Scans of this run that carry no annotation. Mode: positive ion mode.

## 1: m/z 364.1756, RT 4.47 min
# MZ|I(rel)
103.0552|22
120.0819|100
121.0862|6
221.0963|6
222.1077|7
326.1497|34
326.6535|12
327.1526|5
340.1460|6
341.1519|6

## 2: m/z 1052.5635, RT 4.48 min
# MZ|I(rel)
227.1059|29
326.1765|38
471.2308|15
491.2584|100
492.2617|29
562.3151|16
735.3835|75
736.3871|33
806.4211|22
1052.5649|55

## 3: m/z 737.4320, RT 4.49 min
# MZ|I(rel)
70.0655|18
183.1519|76
189.0896|23
211.1482|61
217.0857|44
245.1907|26
316.1552|22
342.2444|100
343.2468|24
615.3423|23

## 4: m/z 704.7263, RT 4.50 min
# MZ|I(rel)
120.0819|100
169.0999|18
217.1373|37
227.1066|29
267.1533|97
268.1579|18
295.1504|54
326.1773|17
394.2193|19
702.3986|20

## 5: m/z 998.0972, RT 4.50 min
# MZ|I(rel)
101.0721|18
249.1645|32
258.1120|47
277.1601|23
405.2198|61
421.1771|18
441.3140|30
534.2661|62
730.9653|24
998.0964|100

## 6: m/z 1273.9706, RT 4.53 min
# MZ|I(rel)
296.2023|22
537.3139|22
583.3345|20
638.3618|34
728.4061|24
828.4769|100
828.9788|86
829.4807|45
1202.6539|21
1273.9703|31

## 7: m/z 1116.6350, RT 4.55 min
# MZ|I(rel)
340.1680|44
638.3607|49
828.4773|100
828.9767|92
829.4830|44
887.9792|57
888.4822|53
896.8638|51
897.1937|40
1032.6243|45

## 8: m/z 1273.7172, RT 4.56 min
# MZ|I(rel)
296.2018|41
583.3344|27
638.3630|44
728.4049|33
828.4775|91
828.9776|100
829.4789|46
835.4868|40
835.9857|34
1032.6251|34

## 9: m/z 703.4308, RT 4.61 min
# MZ|I(rel)
86.0977|76
136.0776|100
183.1515|35
199.1837|85
227.1796|95
231.1744|96
258.1133|37
292.1348|90
421.1802|63
647.3497|59

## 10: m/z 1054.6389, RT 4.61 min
# MZ|I(rel)
136.0774|16
227.1789|24
292.1346|25
421.1804|25
441.3150|24
518.3061|18
534.2658|14
647.3516|51
648.3543|18
1054.6405|100

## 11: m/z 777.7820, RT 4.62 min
# MZ|I(rel)
173.1305|80
197.1315|43
201.1261|100
217.1360|44
245.1307|40
300.1960|96
340.1673|40
537.3127|33
583.3317|37
638.3609|35

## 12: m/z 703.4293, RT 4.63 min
# MZ|I(rel)
86.0973|74
136.0773|100
181.0997|39
199.1838|75
227.1796|85
231.1738|71
258.1128|31
292.1342|74
421.1797|48
647.3509|44

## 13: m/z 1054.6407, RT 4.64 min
# MZ|I(rel)
136.0774|17
199.1838|15
227.1792|28
292.1346|29
421.1797|27
441.3148|25
518.3062|19
647.3517|54
648.3553|18
1054.6404|100

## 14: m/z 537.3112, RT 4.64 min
# MZ|I(rel)
70.0663|9
86.0972|28
136.0772|100
169.1368|18
181.0987|25
199.1842|30
227.1785|15
292.1348|15
514.2816|8
522.7928|7

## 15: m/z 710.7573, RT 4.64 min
# MZ|I(rel)
70.0662|19
86.0976|49
136.0764|85
169.1351|20
181.1003|23
199.1831|100
211.1461|18
227.1793|67
231.1745|32
292.1349|50

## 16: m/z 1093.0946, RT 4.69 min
# MZ|I(rel)
187.1469|35
215.1417|16
323.1768|36
392.1990|40
395.2360|16
410.2103|30
491.2703|32
543.3226|15
640.3779|100
641.3820|36

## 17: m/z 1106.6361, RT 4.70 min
# MZ|I(rel)
226.1234|36
340.1679|100
453.2557|39
583.3351|41
638.3605|47
828.4765|38
828.9793|60
868.4808|33
896.8680|34
1032.6304|64

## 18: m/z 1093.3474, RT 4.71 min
# MZ|I(rel)
120.0818|19
187.1468|40
215.1427|15
323.1765|37
392.2001|46
410.2107|26
491.2714|32
543.3245|14
640.3779|100
641.3801|31

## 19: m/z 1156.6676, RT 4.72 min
# MZ|I(rel)
300.1967|80
340.1683|92
453.2532|53
828.4788|93
828.9814|80
896.5280|68
896.8625|100
897.1956|81
968.0410|57
968.5409|64

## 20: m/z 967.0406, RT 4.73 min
# MZ|I(rel)
217.1375|44
227.1060|79
235.1471|37
296.2020|39
326.1755|51
455.2709|45
475.2308|100
583.3337|95
584.3355|38
638.3611|49

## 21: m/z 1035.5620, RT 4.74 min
# MZ|I(rel)
120.0822|22
323.1767|47
392.1993|61
395.2364|23
410.2104|41
491.2700|40
526.2773|22
640.3776|100
641.3810|38
673.3466|20

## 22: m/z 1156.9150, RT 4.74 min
# MZ|I(rel)
300.1976|99
340.1680|100
453.2524|55
828.4775|99
828.9792|78
896.5272|61
896.8616|82
897.1951|63
968.5424|56
1032.6274|54

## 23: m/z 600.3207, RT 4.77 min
# MZ|I(rel)
120.0823|100
166.0892|31
199.1096|27
217.1361|38
227.1053|59
245.1317|32
267.1528|52
295.1490|58
326.1755|20
394.2186|32

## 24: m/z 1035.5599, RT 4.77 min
# MZ|I(rel)
120.0811|18
323.1780|42
392.1997|53
395.2353|19
410.2114|33
491.2682|31
526.2814|16
543.3240|16
640.3774|100
641.3790|33

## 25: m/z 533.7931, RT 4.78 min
# MZ|I(rel)
120.0815|100
180.1040|49
199.1092|16
217.1362|22
219.1531|33
227.1063|30
245.1337|26
447.2477|32
448.2529|18
465.2598|79

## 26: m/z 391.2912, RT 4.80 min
# MZ|I(rel)
133.1024|19
135.1191|21
147.1183|38
159.1192|54
161.1347|27
173.1341|18
213.1684|18
337.2605|23
355.2695|100
356.2705|18

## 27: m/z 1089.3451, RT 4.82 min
# MZ|I(rel)
120.0817|16
187.1471|26
323.1769|34
392.1991|45
395.2345|17
410.2110|31
491.2692|29
526.2805|15
640.3770|100
641.3805|31

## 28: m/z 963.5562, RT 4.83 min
# MZ|I(rel)
120.0820|32
136.0782|43
169.1375|34
187.1471|100
197.1309|35
211.1468|38
231.1731|61
682.7479|36
683.0828|41
929.0153|43

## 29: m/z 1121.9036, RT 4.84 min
# MZ|I(rel)
120.0824|65
136.0770|67
169.1358|85
197.1319|75
231.1736|64
310.2171|74
441.3149|100
730.9666|92
731.4679|79
1008.5610|65

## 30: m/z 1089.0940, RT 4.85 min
# MZ|I(rel)
187.1466|24
323.1769|36
392.1999|47
395.2353|13
410.2107|34
491.2698|31
526.2783|16
543.3231|15
640.3772|100
641.3790|37

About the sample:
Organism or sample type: Mus musculus
Instrument: impact
Method: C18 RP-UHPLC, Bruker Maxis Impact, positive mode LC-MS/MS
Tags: GNPS, Metabolomics, mus musculus
